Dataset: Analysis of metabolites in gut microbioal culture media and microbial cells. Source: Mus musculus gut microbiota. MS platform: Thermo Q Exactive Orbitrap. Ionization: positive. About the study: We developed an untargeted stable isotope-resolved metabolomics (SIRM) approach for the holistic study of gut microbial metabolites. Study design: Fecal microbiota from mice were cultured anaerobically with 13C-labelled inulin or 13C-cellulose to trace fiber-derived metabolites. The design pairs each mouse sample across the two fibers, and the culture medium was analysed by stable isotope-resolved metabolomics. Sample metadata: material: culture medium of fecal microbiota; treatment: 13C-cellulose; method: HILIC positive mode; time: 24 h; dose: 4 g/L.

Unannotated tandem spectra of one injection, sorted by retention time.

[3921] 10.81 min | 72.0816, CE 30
>15%	72.0815
<15%	55.0551 / 70.0659 / 57.0582

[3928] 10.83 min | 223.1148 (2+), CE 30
>15%	165.0545 / 88.0398 / 144.0088 / 84.0450 / 58.0660 / 177.9990 / 191.5988 / 73.0291 / 120.0115 / 196.0714 / 175.9834 / 136.9725 / 121.0649 / 100.0761 / 114.0916 / 72.0815 / 175.0160 / 178.1227 / 93.0703 / 60.0816 / 130.0500 / 176.0917

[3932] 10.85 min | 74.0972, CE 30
>15%	74.0971 / 72.0815
<15%	55.0551

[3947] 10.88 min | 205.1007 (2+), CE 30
>15%	120.0115 / 122.0073 / 74.0066 / 182.0979 / 121.0148 / 110.0715
<15%	76.0023 / 124.0229 / 141.9957 / 116.0708 / 152.5736 / 160.0424 / 123.0106 / 254.1243 / 157.9741 / 188.0014 / 205.1009 / 84.0813 / 191.1427 / 72.0815 / 70.0658 / 142.0862

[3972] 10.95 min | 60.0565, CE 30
>15%	60.0565
<15%	58.0660

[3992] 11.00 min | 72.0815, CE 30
>15%	72.0815
<15%	55.0551 / 70.0659 / 57.0582 / 56.0585

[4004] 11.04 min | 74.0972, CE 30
>15%	74.0971 / 72.0815
<15%	55.0551

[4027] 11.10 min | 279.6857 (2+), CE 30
>15%	279.6857 / 206.1517
<15%	84.0813 / 130.0862 / 235.0380 / 206.6532 / 132.0113 / 146.0269 / 149.0233 / 70.0659 / 163.0614 / 183.1490 / 120.0808 / 116.0708 / 72.0815 / 250.1489 / 180.0768 / 278.0332 / 239.1385 / 235.0204 / 92.5722 / 89.1077

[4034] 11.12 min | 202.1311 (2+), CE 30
>15%	114.6074 / 70.0659 / 120.0115 / 202.1311 / 155.0450 / 85.0402 / 137.6098 / 183.0399 / 128.6047
<15%	115.1090 / 137.0345 / 84.0813 / 74.0066 / 156.0479 / 111.0555 / 128.1433 / 72.0815 / 179.1282 / 156.0111 / 102.0553 / 129.1022 / 197.1284

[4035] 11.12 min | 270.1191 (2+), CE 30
>15%	120.0115 / 130.0499 / 84.0450 / 357.1949 / 74.0066 / 100.0761 / 410.1880 / 212.0947 / 114.0916 / 96.0811 / 159.0586 / 84.0813 / 201.0961
<15%	72.0815 / 359.2029 / 272.1964 / 102.0827 / 78.9677 / 138.0549 / 122.0946 / 70.0658 / 291.1842

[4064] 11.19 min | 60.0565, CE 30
>15%	60.0565
<15%	58.0660

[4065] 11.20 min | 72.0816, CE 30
>15%	72.0815
<15%	55.0551 / 70.0659 / 57.0582

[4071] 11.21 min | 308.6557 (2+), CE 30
>15%	84.0813 / 129.1023 / 263.0693 / 116.0708 / 134.0448 / 148.0062 / 198.1348 / 355.1720 / 88.0398 / 220.0273 / 146.0270 / 246.0428 / 327.1768 / 251.1428 / 148.0424 / 70.0659 / 372.1981 / 194.0482
<15%	130.0863 / 274.0375 / 116.0346 / 89.1079

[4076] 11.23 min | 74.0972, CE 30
>15%	74.0971 / 72.0815
<15%	55.0551

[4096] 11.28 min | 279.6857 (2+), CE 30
>15%	279.6859 / 206.1519
<15%	130.0863 / 84.0813 / 183.1491 / 206.6535 / 120.0809 / 132.0114 / 146.0268 / 149.0235 / 176.0007 / 306.2172 / 70.0658 / 197.1468 / 250.1487 / 166.0862 / 150.0759 / 334.2118 / 116.0708 / 160.0424

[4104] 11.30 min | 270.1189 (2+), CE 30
>15%	120.0115 / 130.0499 / 84.0450 / 357.1948 / 74.0066 / 410.1890 / 100.0760 / 226.0820 / 272.1350 / 212.0950 / 159.0584 / 114.0915 / 272.0868
<15%	132.0114 / 272.1963 / 138.0185 / 98.0241 / 359.2026 / 201.0964 / 96.0813 / 72.0815 / 122.0945

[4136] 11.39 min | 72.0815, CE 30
>15%	72.0815
<15%	55.0551 / 70.0659 / 57.0582

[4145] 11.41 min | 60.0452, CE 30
>15%	60.0453 / 58.0660

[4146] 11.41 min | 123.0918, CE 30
>15%	105.0372 / 123.0917
<15%	107.0329 / 106.0404 / 58.0660 / 77.0062

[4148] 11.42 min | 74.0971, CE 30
>15%	74.0971 / 72.0815
<15%	55.0551

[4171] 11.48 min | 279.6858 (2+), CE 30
>15%	279.6858 / 206.1517
<15%	132.0113 / 278.1537 / 84.0813 / 206.6534 / 120.0809 / 183.1490 / 149.0231 / 70.0658 / 146.0269 / 306.2175 / 183.6509 / 130.0863 / 123.0917 / 129.1024 / 134.0269 / 58.0659 / 197.1467 / 89.1078 / 116.0707 / 57.0707

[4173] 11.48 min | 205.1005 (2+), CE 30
>15%	182.0979 / 110.0716 / 205.1008 / 152.5738 / 175.5766 / 149.0235 / 182.5998 / 254.1247 / 272.1349
<15%	191.1432 / 72.0816 / 156.0766 / 160.0425 / 153.0755 / 116.0708 / 70.0658 / 84.0814 / 95.0608 / 176.0784 / 173.0927 / 195.0765 / 130.0861

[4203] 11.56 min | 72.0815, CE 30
>15%	72.0815
<15%	55.0551 / 70.0659 / 57.0582

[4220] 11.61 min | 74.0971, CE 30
>15%	74.0971 / 72.0815
<15%	55.0551

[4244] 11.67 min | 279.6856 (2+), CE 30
>15%	279.6859 / 206.1519
<15%	190.0166 / 132.0113 / 278.1541 / 146.0269 / 183.1490 / 84.0813 / 149.0231 / 206.6533 / 120.0809 / 70.0659 / 72.0815 / 306.2172 / 144.0113 / 57.0708 / 89.1077 / 58.0659 / 116.0708 / 234.0432 / 120.0658 / 334.2122

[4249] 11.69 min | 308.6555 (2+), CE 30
>15%	84.0814 / 130.0863 / 129.1023 / 134.0448 / 355.1718 / 327.1772 / 88.0399 / 251.1426 / 146.0812
<15%	372.1987 / 310.1691 / 180.0864 / 233.1317 / 147.1129 / 100.0761 / 116.0344 / 308.6559 / 279.1312 / 70.0659 / 245.1491 / 246.1336 / 132.0113

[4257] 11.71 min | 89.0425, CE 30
>15%	72.0815
<15%	89.0424 / 61.0115 / 73.0848

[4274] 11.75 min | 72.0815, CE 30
>15%	72.0815
<15%	55.0551 / 70.0659 / 57.0582

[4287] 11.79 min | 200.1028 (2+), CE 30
>15%	198.1850 / 129.1022 / 134.0762 / 156.0766 / 128.1434 / 70.0295 / 123.0805 / 72.0815 / 84.0814 / 191.5895 / 110.0716 / 154.1590 / 70.0659 / 120.0116 / 142.5894 / 153.1020 / 74.0971 / 284.1714 / 183.0764 / 181.0968 / 141.0545 / 155.0813

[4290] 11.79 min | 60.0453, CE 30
>15%	60.0452
<15%	58.0660 / 57.9881

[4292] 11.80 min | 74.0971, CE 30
>15%	74.0971 / 72.0815
<15%	55.0551

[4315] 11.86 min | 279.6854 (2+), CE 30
>15%	279.6858 / 206.1519
<15%	132.0114 / 206.6535 / 149.0233 / 84.0814 / 146.0270 / 213.0692 / 72.0814 / 261.0723 / 120.0809 / 89.1077 / 190.0168 / 306.2163 / 70.0658 / 278.0992 / 113.0599 / 183.1487 / 299.0616 / 148.0063 / 130.0862 / 57.0707

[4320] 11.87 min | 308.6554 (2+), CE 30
>15%	84.0813 / 129.1022 / 327.1770 / 134.0448 / 88.0398 / 355.1718 / 251.1422 / 146.0269 / 372.1986 / 308.6553
<15%	198.1346 / 233.1321 / 116.0344 / 130.0863 / 86.0064 / 70.0658 / 132.0654 / 356.1746 / 85.0653 / 209.1033 / 300.1418 / 72.0815

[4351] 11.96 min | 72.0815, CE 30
>15%	72.0815
<15%	55.0551 / 70.0659 / 57.0582

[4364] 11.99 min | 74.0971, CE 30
>15%	74.0971 / 72.0815
<15%	55.0551

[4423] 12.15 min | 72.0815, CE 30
>15%	72.0815
<15%	55.0551 / 70.0659 / 57.0582 / 56.0585

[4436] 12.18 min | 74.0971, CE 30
>15%	74.0971 / 72.0815
<15%	55.0551

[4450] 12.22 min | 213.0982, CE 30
>15%	195.1126
<15%	196.1160 / 141.0003 / 167.1177 / 213.0984 / 158.0269 / 90.0918

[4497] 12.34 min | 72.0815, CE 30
>15%	72.0815
<15%	55.0551 / 70.0659 / 57.0582 / 56.0584

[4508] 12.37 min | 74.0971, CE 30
>15%	74.0971 / 72.0815
<15%	55.0551

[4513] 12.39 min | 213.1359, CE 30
>15%	195.1125
<15%	196.1160 / 167.1176 / 141.0003 / 158.0268

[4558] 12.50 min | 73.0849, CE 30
>15%	73.0848 / 55.0551
<15%	57.0582 / 56.0503

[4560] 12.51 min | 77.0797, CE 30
>15%	58.0660
<15%	75.1005 / 59.0694

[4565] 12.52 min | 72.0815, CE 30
>15%	72.0815
<15%	55.0551 / 70.0659 / 57.0582

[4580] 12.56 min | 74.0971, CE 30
>15%	74.0971 / 72.0815
<15%	55.0551

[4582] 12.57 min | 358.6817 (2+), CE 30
>15%	207.9553 / 253.9606 / 129.1023 / 190.0167 / 120.0657 / 84.0814
<15%	74.0608 / 129.9957 / 149.9678 / 226.1179 / 221.9885 / 176.0011 / 173.9854 / 337.1503 / 209.0919 / 72.0815 / 102.0552 / 76.0763 / 175.9830 / 469.2038 / 189.0087 / 354.1769

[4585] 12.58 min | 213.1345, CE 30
>15%	195.1127 / 141.0004
<15%	196.1161 / 158.0269 / 167.1178 / 70.0659

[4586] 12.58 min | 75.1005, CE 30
>15%	58.0660
<15%	75.1005 / 73.0849

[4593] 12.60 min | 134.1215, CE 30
>15%	116.0982 / 72.0815 / 74.0518
<15%	115.0949 / 117.1015

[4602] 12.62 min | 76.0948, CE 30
>15%	58.0660 / 74.0971
<15%	76.0948 / 59.0693

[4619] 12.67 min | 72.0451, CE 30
>15%	55.0551 / 70.0659 / 57.0582

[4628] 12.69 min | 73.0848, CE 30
>15%	73.0848 / 55.0551
<15%	57.0582

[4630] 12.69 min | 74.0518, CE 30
>15%	72.0815

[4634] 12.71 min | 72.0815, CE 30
>15%	72.0815
<15%	55.0551 / 57.0582 / 70.0659

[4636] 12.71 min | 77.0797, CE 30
>15%	58.0660
<15%	59.0693 / 75.1004

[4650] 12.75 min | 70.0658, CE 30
>15%	70.0659
<15%	68.0503 / 53.0394

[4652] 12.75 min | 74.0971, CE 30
>15%	74.0971 / 72.0815

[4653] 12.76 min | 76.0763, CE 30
>15%	58.0660 / 74.0971
<15%	76.0763 / 59.0694

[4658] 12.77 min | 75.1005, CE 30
>15%	58.0660
<15%	75.1005 / 73.0848

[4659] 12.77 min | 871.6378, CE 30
>15%	89.1078 / 131.1179 / 133.1243 / 173.1910 / 842.9428 / 395.2170 / 327.8171 / 147.8361 / 259.2517 / 444.1651 / 238.1520 / 459.8116 / 164.9769 / 168.9981 / 450.1830 / 275.9258 / 168.0696

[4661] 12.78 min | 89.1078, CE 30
>15%	72.0815
<15%	73.0848

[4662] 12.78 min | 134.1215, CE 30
>15%	116.0982 / 72.0815 / 74.0518
<15%	115.0949 / 117.1015 / 73.0848

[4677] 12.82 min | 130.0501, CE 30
>15%	114.0915 / 72.0815 / 72.0451
